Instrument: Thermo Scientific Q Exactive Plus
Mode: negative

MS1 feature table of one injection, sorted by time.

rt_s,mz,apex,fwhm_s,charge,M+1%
41,422.8873,4.3e5,4,-,-
41,308.9073,4.1e5,2,-,-
41,818.8504,3.9e5,4,2,147
41,564.8300,3.9e5,2,-,-
41,883.8572,2.9e5,2,-,-
41,130.9661,2.8e5,3,-,-
41,118.9664,2.8e5,4,-,-
41,768.8484,2.7e5,2,-,-
41,794.8124,2.6e5,4,-,-
41,942.3311,2.6e5,2,-,-
41,648.3559,2.5e5,4,-,-
41,732.8410,2.0e5,4,-,-
41,1004.8129,1.6e5,4,-,-
42,305.9271,3.8e5,6,-,-
42,97.4397,3.1e5,5,-,-
42,158.9733,2.6e5,6,-,-
43,469.2046,6.3e5,2,-,-
43,274.1414,2.1e5,2,-,-
43,260.1257,2.0e5,3,-,-
43,241.0924,8.5e5,3,-,-
43,180.0882,5.5e5,2,-,-
43,98.9560,3.8e5,3,-,-
44,317.1471,6.0e5,4,-,-
45,284.1258,1.0e6,3,-,-
45,215.0090,8.2e5,3,-,-
45,268.1045,5.8e5,5,-,-
45,217.1197,4.6e5,2,-,-
45,300.1204,3.8e5,8,-,-
46,114.0197,8.2e5,2,-,-
46,214.0489,7.2e5,2,-,-
46,167.9974,5.6e5,5,-,-
46,253.0503,4.2e5,4,-,-
46,191.9950,4.1e5,5,-,-
46,334.1259,3.9e5,3,-,-
46,202.0836,3.4e5,4,-,-
46,178.0724,3.2e5,4,-,-
46,239.0169,3.1e5,4,-,-
46,317.0549,3.1e5,5,-,-
46,321.1307,2.8e5,6,-,-
46,188.0680,2.4e5,8,-,-
46,222.0622,2.3e5,5,-,-
46,337.0593,8.5e5,2,-,-
46,293.0427,6.8e5,2,-,-
46,189.0518,6.3e5,2,-,-
46,157.0619,6.1e5,3,-,-
46,210.0080,5.9e5,2,-,-
46,248.0215,5.3e5,3,-,-
46,154.0181,5.0e5,3,-,-
46,199.0382,3.8e5,6,-,-
46,260.0892,3.6e5,4,-,-
46,364.0925,3.4e5,4,-,-
46,162.0409,3.4e5,5,-,-
46,250.0935,2.9e5,7,-,-
46,294.0836,2.4e5,7,-,-
47,268.0862,1.1e6,3,-,-
47,203.1040,1.1e6,6,1,13
47,221.9753,1.0e6,4,-,-
47,182.9970,9.8e5,3,-,-
47,176.0567,9.3e5,6,-,-
47,539.1388,9.2e5,4,-,-
47,213.0077,9.0e5,3,-,-
47,162.0773,8.9e5,3,-,-
47,275.0542,8.7e5,3,-,-
47,152.9960,8.7e5,2,-,-
47,354.1520,8.7e5,4,-,-
47,259.0130,8.0e5,4,-,-
47,628.1763,7.9e5,4,-,-
47,87.0084,7.2e5,3,-,-
47,234.0259,7.0e5,3,-,-
47,286.0606,6.9e5,3,-,-
47,334.0820,6.9e5,3,-,-
47,219.0987,6.7e5,4,-,-
47,331.0551,6.6e5,3,-,-
47,258.0387,6.1e5,5,-,-
47,266.9682,5.8e5,3,-,-
47,204.0048,5.6e5,4,-,-
47,701.1913,4.8e5,3,-,-
47,344.1465,4.6e5,3,-,-
47,189.0883,4.4e5,3,-,-
47,209.0306,4.2e5,5,-,-
47,474.1467,3.9e5,4,-,-
47,333.0593,2.1e5,7,-,-
48,170.9971,1.2e6,2,-,-
48,274.1048,1.1e6,5,-,-
48,94.9808,9.5e5,3,-,-
48,88.9881,8.6e5,6,-,-
48,549.1674,7.7e5,4,-,-
48,347.0749,7.6e5,5,-,-
48,229.0485,7.2e5,3,-,-
48,118.9308,6.6e5,5,-,-
48,264.0727,6.1e5,4,-,-
48,190.0724,5.8e5,5,-,-
48,317.0645,5.0e5,5,-,-
48,197.0128,4.8e5,5,-,-
48,318.1310,4.0e5,6,-,-
48,230.0073,3.0e5,4,-,-
48,399.1176,2.7e5,6,-,-
48,509.1286,2.5e5,3,-,-
48,120.9279,2.4e5,5,-,-
48,216.0991,1.7e5,8,-,-
48,116.9286,1.2e5,5,-,-
49,152.0024,9.7e5,4,-,-
49,187.0195,8.3e5,4,-,-
49,360.1424,6.3e5,4,-,-
49,332.0754,5.8e5,5,-,-
49,300.0397,4.6e5,3,-,-
49,297.0831,4.3e5,4,-,-
49,359.1199,2.7e5,5,-,-
49,257.0342,2.5e5,4,-,-
49,331.0803,2.4e5,5,-,-
49,711.2194,2.3e5,5,-,-
49,152.9865,1.7e5,4,-,-
49,214.0215,1.4e5,8,-,-
49,459.1387,1.1e6,3,-,-
49,469.1686,1.0e6,3,-,-
49,357.1044,1.0e6,4,-,-
49,160.0617,9.9e5,5,-,-
49,548.1773,8.8e5,2,-,-
49,533.1733,7.5e5,4,-,-
49,361.0909,7.4e5,5,-,-
49,244.0942,7.1e5,3,-,-
49,401.1310,5.8e5,3,-,-
49,142.0511,5.4e5,7,-,-
49,375.0704,4.6e5,5,-,-
49,361.0726,4.4e5,4,-,-
49,222.0446,4.2e5,5,-,-
49,456.1361,4.1e5,4,-,-
49,383.0845,3.7e5,3,-,-
49,311.0624,3.5e5,5,-,-
49,396.1155,3.5e5,6,-,-
49,337.0784,3.5e5,4,-,-
49,503.1622,3.4e5,5,-,-
49,517.1416,3.1e5,7,-,-
49,221.0306,3.1e5,5,-,-
49,97.4394,3.0e5,4,-,-
50,354.1048,1.1e6,4,-,-
50,515.1259,1.1e6,2,-,-
50,105.0194,1.0e6,2,-,-
50,236.0779,8.6e5,3,-,-
50,223.0462,8.2e5,6,-,-
50,275.0890,7.6e5,3,-,-
50,280.1041,7.3e5,4,-,-
50,204.0516,6.5e5,4,-,-
50,325.0781,6.4e5,5,-,-
50,114.0561,5.4e5,6,-,-
50,329.1096,5.2e5,5,-,-
50,299.0986,5.1e5,5,-,-
50,333.0950,4.8e5,6,-,-
50,158.0460,4.7e5,6,-,-
50,311.0989,4.7e5,5,-,-
50,473.1517,4.5e5,2,-,-
50,519.1577,4.4e5,4,-,-
50,325.1147,4.2e5,2,-,-
50,224.0238,4.2e5,2,-,-
50,234.0623,4.0e5,3,-,-
50,190.0360,3.7e5,7,-,-
50,485.1515,3.4e5,2,-,-
50,470.1511,3.3e5,6,-,-
50,353.1096,3.2e5,3,-,-
50,265.0568,3.2e5,4,-,-
50,303.1200,3.0e5,8,-,-
50,672.2470,2.9e5,2,-,-
50,378.1048,2.8e5,5,-,-
50,236.0238,2.5e5,4,-,-
50,443.1428,2.4e5,5,-,-
50,303.0487,2.3e5,7,-,-
50,185.0570,2.0e5,5,-,-
50,431.1412,1.5e5,7,-,-
51,116.0718,1.2e6,4,-,-
51,225.0524,1.2e6,5,-,-
51,705.2466,1.1e6,2,-,-
51,174.0774,1.1e6,3,-,-
51,85.0295,1.1e6,4,-,-
51,227.0676,9.5e5,3,-,-
51,180.0339,8.9e5,4,-,-
51,216.0881,8.3e5,6,-,-
51,159.0301,8.2e5,6,-,-
51,305.0883,8.1e5,3,-,-
51,231.0989,7.7e5,4,-,-
51,350.1101,7.5e5,2,-,-
51,219.0514,7.5e5,3,-,-
51,173.0570,7.4e5,6,-,-
51,230.0673,6.6e5,5,-,-
51,442.1570,6.0e5,3,-,-
51,180.0534,5.8e5,2,-,-
51,258.0449,5.5e5,2,-,-
51,144.0668,5.4e5,8,-,-
51,281.0882,5.1e5,4,-,-
51,382.1360,5.0e5,8,-,-
51,232.0829,4.9e5,4,-,-
51,181.0707,4.8e5,4,-,-
51,233.0671,4.6e5,3,-,-
51,170.0461,4.2e5,4,-,-
51,217.1196,4.0e5,2,-,-
51,223.0286,3.9e5,2,-,-
51,193.0179,3.8e5,2,-,-
51,201.1249,3.5e5,2,-,-
51,327.1310,3.5e5,5,-,-
51,205.0720,3.4e5,5,-,-
51,274.0937,3.4e5,2,-,-
